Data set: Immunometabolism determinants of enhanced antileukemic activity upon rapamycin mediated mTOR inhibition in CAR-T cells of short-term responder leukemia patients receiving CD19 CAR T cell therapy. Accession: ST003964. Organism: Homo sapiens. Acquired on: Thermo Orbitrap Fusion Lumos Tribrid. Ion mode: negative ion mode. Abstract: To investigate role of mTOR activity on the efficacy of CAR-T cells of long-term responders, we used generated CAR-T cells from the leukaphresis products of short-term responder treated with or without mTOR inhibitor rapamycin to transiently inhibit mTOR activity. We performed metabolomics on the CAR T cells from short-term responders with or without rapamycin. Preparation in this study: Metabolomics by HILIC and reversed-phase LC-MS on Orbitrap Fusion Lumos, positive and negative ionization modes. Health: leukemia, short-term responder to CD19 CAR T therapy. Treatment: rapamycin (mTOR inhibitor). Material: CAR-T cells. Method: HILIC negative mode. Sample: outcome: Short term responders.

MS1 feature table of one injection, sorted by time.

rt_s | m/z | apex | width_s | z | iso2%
529 | 193.8155 | 1.1e5 | 9 | - | -
529 | 156.8659 | 9.9e4 | 11 | - | -
529 | 217.8580 | 6.4e4 | 6 | - | -
529 | 134.0474 | 6.0e4 | 8 | - | -
529 | 176.8367 | 6.0e4 | 8 | - | -
529 | 265.0377 | 5.9e4 | 5 | - | -
529 | 180.8596 | 5.0e4 | 20 | - | -
529 | 277.1293 | 4.8e4 | 5 | - | -
529 | 200.9501 | 4.6e4 | 7 | - | -
529 | 116.9179 | 4.6e4 | 35 | - | -
529 | 196.8114 | 4.6e4 | 9 | - | -
529 | 219.8553 | 4.4e4 | 9 | - | -
529 | 242.8799 | 4.3e4 | 7 | - | -
530 | 146.8668 | 5.1e5 | 8 | - | -
530 | 293.1759 | 5.0e5 | 21 | 1 | -
530 | 164.8392 | 4.6e5 | 6 | - | -
530 | 162.8425 | 4.2e5 | 6 | - | -
530 | 168.8363 | 3.5e5 | 7 | - | -
530 | 172.8306 | 2.9e5 | 7 | - | -
530 | 209.9490 | 2.3e5 | 7 | 1 | 15
530 | 260.0710 | 2.3e5 | 8 | - | -
530 | 169.8341 | 2.1e5 | 21 | - | -
530 | 182.9301 | 1.7e5 | 7 | - | -
530 | 96.9222 | 1.6e5 | 8 | - | -
530 | 148.8638 | 1.6e5 | 8 | - | -
530 | 110.8991 | 1.5e5 | 8 | - | -
530 | 138.8900 | 1.4e5 | 9 | - | -
530 | 174.8286 | 1.2e5 | 7 | - | -
530 | 238.9129 | 1.2e5 | 8 | - | -
530 | 122.9758 | 1.2e5 | 7 | - | -
530 | 276.9780 | 1.2e5 | 5 | 1 | 37
530 | 371.1047 | 1.2e5 | 8 | 1 | 35
530 | 215.0142 | 1.0e5 | 8 | - | -
530 | 221.1547 | 9.9e4 | 14 | - | -
530 | 171.8315 | 9.9e4 | 21 | - | -
530 | 189.8615 | 8.6e4 | 6 | - | -
530 | 198.9544 | 8.4e4 | 7 | - | -
530 | 130.8894 | 8.2e4 | 8 | - | -
530 | 325.1844 | 7.6e4 | 66 | - | -
530 | 184.9273 | 7.3e4 | 7 | - | -
530 | 168.8323 | 7.1e4 | 7 | - | -
530 | 191.8581 | 7.1e4 | 6 | - | -
530 | 311.1688 | 7.0e4 | 66 | - | -
530 | 309.1709 | 6.8e4 | 28 | - | -
530 | 329.1526 | 6.7e4 | 9 | - | -
530 | 202.8283 | 5.6e4 | 7 | - | -
530 | 266.9244 | 5.0e4 | 8 | - | -
530 | 277.0330 | 5.0e4 | 8 | - | -
530 | 245.1031 | 4.9e4 | 10 | - | -
530 | 220.9710 | 4.9e4 | 8 | - | -
530 | 398.1045 | 4.8e4 | 8 | - | -
530 | 231.0278 | 4.6e4 | 7 | - | -
530 | 340.9268 | 4.5e4 | 5 | - | -
530 | 230.0250 | 4.4e4 | 8 | - | -
530 | 222.9908 | 4.1e4 | 6 | - | -
530 | 236.9529 | 2.6e5 | 6 | - | -
530 | 108.9020 | 2.3e5 | 8 | - | -
530 | 166.8356 | 2.3e5 | 7 | - | -
530 | 265.9469 | 2.2e5 | 14 | 1 | -
530 | 167.8367 | 1.7e5 | 21 | - | -
530 | 171.8887 | 1.3e5 | 7 | - | -
530 | 198.0175 | 1.2e5 | 7 | - | -
530 | 488.0920 | 9.7e4 | 7 | 1 | -
530 | 118.9269 | 9.2e4 | 7 | - | -
530 | 204.8253 | 7.1e4 | 7 | - | -
530 | 152.8838 | 6.9e4 | 7 | - | -
530 | 205.0717 | 6.8e4 | 5 | - | -
530 | 150.8867 | 6.5e4 | 7 | - | -
530 | 151.8742 | 6.5e4 | 12 | - | -
530 | 128.8923 | 6.4e4 | 8 | - | -
530 | 226.0214 | 6.1e4 | 13 | - | -
530 | 252.9417 | 5.8e4 | 6 | - | -
530 | 224.0244 | 5.5e4 | 8 | - | -
530 | 316.8903 | 5.4e4 | 7 | - | -
530 | 154.9283 | 4.4e4 | 31 | - | -
530 | 360.2395 | 4.1e4 | 9 | - | -
530 | 262.7840 | 4.1e4 | 4 | - | -
531 | 161.9136 | 1.2e5 | 33 | - | -
531 | 173.8857 | 8.8e4 | 7 | - | -
531 | 261.0550 | 5.4e4 | 9 | - | -
531 | 134.9026 | 4.9e4 | 9 | - | -
532 | 201.8021 | 2.6e5 | 9 | - | -
532 | 134.8886 | 1.0e5 | 9 | - | -
532 | 264.9506 | 7.3e4 | 14 | - | -
532 | 282.9847 | 4.4e4 | 15 | - | -
533 | 261.8130 | 5.8e4 | 13 | - | -
533 | 109.0408 | 4.4e4 | 73 | - | -
533 | 411.0887 | 4.2e4 | 8 | - | -
533 | 223.0289 | 5.0e5 | 15 | 1 | 92
533 | 227.0232 | 1.4e5 | 14 | - | -
533 | 317.0588 | 6.9e4 | 8 | - | -
533 | 118.9269 | 6.8e4 | 2 | - | -
533 | 321.0529 | 4.3e4 | 9 | - | -
534 | 261.8924 | 1.7e5 | 13 | - | -
534 | 263.8894 | 1.1e5 | 13 | - | -
534 | 97.9651 | 8.2e4 | 16 | - | -
534 | 299.8661 | 6.9e4 | 13 | - | -
534 | 297.8692 | 6.8e4 | 13 | - | -
534 | 507.1157 | 5.2e4 | 8 | - | -
534 | 156.0182 | 4.3e4 | 15 | - | -
534 | 319.0559 | 9.4e4 | 8 | - | -
534 | 413.0858 | 7.3e4 | 8 | - | -
536 | 252.0451 | 5.8e4 | 14 | - | -
537 | 213.8798 | 1.1e5 | 12 | - | -
537 | 215.8768 | 4.2e4 | 13 | - | -
538 | 250.0480 | 9.5e4 | 14 | - | -
538 | 152.0023 | 5.7e4 | 14 | - | -
538 | 304.9882 | 4.8e4 | 14 | - | -
539 | 223.7983 | 4.4e4 | 18 | - | -
539 | 299.8199 | 7.0e4 | 9 | - | -
539 | 177.9032 | 4.1e4 | 16 | - | -
540 | 297.8229 | 9.6e4 | 9 | - | -
540 | 170.9112 | 5.0e4 | 23 | - | -
541 | 168.9141 | 6.3e4 | 30 | - | -
542 | 216.8537 | 1.1e5 | 23 | - | -
542 | 265.0499 | 7.1e4 | 8 | - | -
543 | 187.0976 | 1.6e5 | 8 | 1 | -
543 | 243.0623 | 4.7e4 | 4 | - | -
543 | 135.9209 | 4.1e4 | 25 | - | -
544 | 117.9287 | 4.0e5 | 66 | - | -
544 | 114.9341 | 1.7e5 | 65 | - | -
544 | 206.1016 | 8.4e4 | 4 | - | -
547 | 114.9205 | 6.3e4 | 9 | - | -
548 | 119.9470 | 3.1e5 | 40 | - | -
548 | 87.0200 | 1.6e5 | 14 | - | -
548 | 93.0094 | 1.1e5 | 10 | - | -
548 | 87.0451 | 8.3e4 | 6 | - | -
549 | 121.9440 | 1.1e5 | 44 | - | -
549 | 336.8988 | 6.3e4 | 16 | 1 | -
549 | 273.9786 | 4.3e4 | 22 | - | -
550 | 242.0518 | 1.7e5 | 9 | - | -
550 | 113.0244 | 8.8e4 | 13 | - | -
550 | 132.9235 | 8.1e4 | 16 | - | -
550 | 179.0561 | 7.9e4 | 10 | - | -
550 | 116.9337 | 7.4e4 | 29 | - | -
551 | 115.9207 | 1.5e5 | 16 | - | -
551 | 174.8871 | 7.2e4 | 28 | - | -
551 | 118.9242 | 6.2e4 | 19 | - | -
551 | 143.0350 | 4.3e4 | 13 | - | -
551 | 100.9336 | 3.3e5 | 16 | - | -
551 | 144.9234 | 1.6e5 | 9 | - | -
551 | 293.0490 | 1.0e5 | 8 | - | -
551 | 271.9630 | 5.6e4 | 6 | - | -
552 | 202.9290 | 5.3e4 | 6 | - | -
552 | 276.9689 | 4.3e4 | 7 | - | -
552 | 187.9813 | 4.2e4 | 6 | - | -
553 | 114.0197 | 7.3e4 | 22 | - | -
553 | 201.9061 | 6.9e4 | 18 | - | -
553 | 98.9068 | 6.7e4 | 9 | - | -
553 | 104.0100 | 3.7e5 | 11 | - | -
553 | 218.1033 | 3.6e5 | 4 | 1 | -
553 | 127.0013 | 1.2e5 | 17 | - | -
554 | 105.0193 | 4.1e4 | 11 | - | -
557 | 118.9269 | 9.9e4 | 56 | - | -
559 | 127.0765 | 1.5e5 | 4 | - | -
560 | 173.0819 | 1.7e5 | 5 | 1 | -
561 | 170.0823 | 7.7e4 | 26 | - | -
561 | 263.9400 | 7.5e4 | 22 | - | -
562 | 114.9205 | 6.7e4 | 12 | - | -
562 | 112.9899 | 4.1e4 | 19 | - | -
563 | 221.0601 | 9.4e4 | 7 | - | -
564 | 179.0382 | 3.7e5 | 40 | - | -
564 | 94.9807 | 1.9e5 | 49 | - | -
564 | 72.9931 | 1.0e5 | 55 | - | -
564 | 274.0867 | 7.4e4 | 7 | - | -
564 | 116.9340 | 6.4e4 | 5 | - | -
565 | 288.9088 | 4.6e5 | 28 | - | -
565 | 250.9816 | 4.1e5 | 21 | - | -
565 | 87.0088 | 2.9e5 | 45 | - | -
565 | 313.9310 | 2.4e5 | 37 | - | -
565 | 292.8914 | 2.2e5 | 21 | - | -
565 | 256.9611 | 2.1e5 | 18 | - | -
565 | 278.0005 | 1.9e5 | 20 | - | -
565 | 364.8893 | 1.5e5 | 30 | - | -
565 | 287.9116 | 1.3e5 | 40 | - | -
565 | 249.0551 | 1.3e5 | 11 | - | -
565 | 328.9590 | 1.1e5 | 19 | 1 | -
565 | 221.0307 | 9.5e4 | 17 | - | -
565 | 268.9014 | 7.4e4 | 33 | - | -
565 | 290.9052 | 6.2e4 | 20 | - | -
565 | 131.0714 | 6.0e4 | 66 | - | -
565 | 355.9781 | 5.7e4 | 19 | - | -
565 | 114.9363 | 1.3e5 | 64 | - | -
565 | 346.8789 | 5.2e4 | 29 | - | -
565 | 270.8982 | 4.5e4 | 20 | - | -
566 | 123.9021 | 4.7e5 | 53 | - | -
566 | 125.8999 | 2.3e5 | 53 | - | -
566 | 209.9341 | 1.8e5 | 45 | - | -
566 | 211.9309 | 7.3e4 | 29 | - | -
566 | 144.8697 | 7.0e4 | 3 | - | -
566 | 127.8974 | 6.4e4 | 57 | - | -
566 | 225.0261 | 6.4e4 | 3 | - | -
566 | 162.8425 | 6.3e4 | 2 | - | -
566 | 146.8668 | 5.9e4 | 3 | - | -
567 | 293.8911 | 5.3e4 | 20 | - | -
567 | 174.9538 | 2.3e5 | 20 | - | -
567 | 98.9720 | 2.0e5 | 20 | - | -
567 | 118.9695 | 5.7e4 | 47 | - | -
567 | 76.9700 | 5.2e4 | 40 | - | -
568 | 198.9902 | 9.8e4 | 17 | - | -
